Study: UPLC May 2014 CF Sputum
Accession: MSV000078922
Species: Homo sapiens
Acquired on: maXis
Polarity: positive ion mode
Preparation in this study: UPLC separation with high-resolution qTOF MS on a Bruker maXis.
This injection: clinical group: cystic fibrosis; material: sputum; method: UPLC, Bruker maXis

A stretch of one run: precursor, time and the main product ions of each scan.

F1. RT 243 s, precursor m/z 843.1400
Vs (above 70% of base peak): [229.154]
S (30-70%): [325.125, 621.690, 632.030, 663.869, 672.029, 701.189, 708.765, 791.317, 829.380, 843.145]
M (10-30%): [227.273, 230.157, 245.151, 718.699, 744.828, 798.358, 841.616]

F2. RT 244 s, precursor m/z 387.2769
Vs (above 70% of base peak): [205.130]
S (30-70%): [178.118, 206.137]
M (10-30%): [145.050, 149.014, 171.059, 177.985, 184.806, 200.180, 203.003, 207.140, 207.955, 209.019, 209.053, 237.113, 242.948, 261.144, 312.050]

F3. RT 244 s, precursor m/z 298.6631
Vs (above 70% of base peak): [205.130, 209.060]
M (10-30%): [52.972, 57.901, 105.012, 106.980, 115.038, 118.083, 119.071, 131.006, 131.071, 170.986, 173.038, 178.123, 188.094, 188.992, 203.077, 206.140]

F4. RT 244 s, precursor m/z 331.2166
Vs (above 70% of base peak): [97.067, 131.001, 184.990, 198.005, 239.025]
S (30-70%): [145.957, 147.979, 168.941, 171.061, 172.053, 178.027, 196.105, 205.076, 217.087, 242.254, 263.098, 284.231, 329.210]

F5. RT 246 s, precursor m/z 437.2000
Vs (above 70% of base peak): [437.195]
M (10-30%): [303.117]
W (below 10%): [123.119, 134.043, 140.956, 151.077, 167.121, 210.107, 230.130, 233.092, 253.015, 268.170, 278.100, 304.160, 346.126, 365.698, 371.160, 435.247]

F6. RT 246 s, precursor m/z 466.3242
Vs (above 70% of base peak): [337.251, 412.272]
S (30-70%): [158.077, 201.162, 210.142, 223.146, 224.146, 227.143, 263.175, 319.239, 320.244, 355.103]
M (10-30%): [171.061, 189.130, 230.166, 231.172, 279.990, 338.250]

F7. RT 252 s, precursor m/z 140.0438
Vs (above 70% of base peak): [112.992]
S (30-70%): [103.018]
M (10-30%): [94.014, 98.973, 114.012, 120.041, 132.973]
W (below 10%): [113.870, 125.097]

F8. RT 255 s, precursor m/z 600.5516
Vs (above 70% of base peak): [554.516]
M (10-30%): [115.031, 133.089, 187.029, 373.266, 404.939, 434.720, 437.208, 438.189, 505.244, 505.361, 526.495, 526.507, 527.000, 527.044, 528.506, 555.017, 556.171]

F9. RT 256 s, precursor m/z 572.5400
Vs (above 70% of base peak): [526.508]
S (30-70%): [527.014]
M (10-30%): [131.006]
W (below 10%): [103.943, 126.154, 171.069, 296.270, 300.888, 380.003, 422.924, 438.268, 483.061, 486.244, 526.439, 527.516, 528.491, 528.516, 540.726]

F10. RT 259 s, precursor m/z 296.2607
Vs (above 70% of base peak): [149.079]
S (30-70%): [96.088, 109.100, 114.052, 118.134, 119.071, 123.038, 131.004, 131.074, 139.073, 140.020, 146.982, 149.101, 154.975, 156.972, 157.022, 164.979, 171.064]

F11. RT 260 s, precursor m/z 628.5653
Vs (above 70% of base peak): [133.083, 335.097, 554.521]
S (30-70%): [178.121, 187.037, 217.114, 265.169, 293.157, 390.183, 471.775, 518.276, 521.885, 538.768, 538.892, 555.044, 555.544, 601.358, 626.324]

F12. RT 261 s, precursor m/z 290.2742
Vs (above 70% of base peak): [102.087]
S (30-70%): [103.023, 106.122, 112.027, 114.008, 116.032, 118.008, 119.974, 126.946, 132.956, 134.979, 150.060, 161.997, 163.992, 186.986, 229.277, 234.945, 290.274]
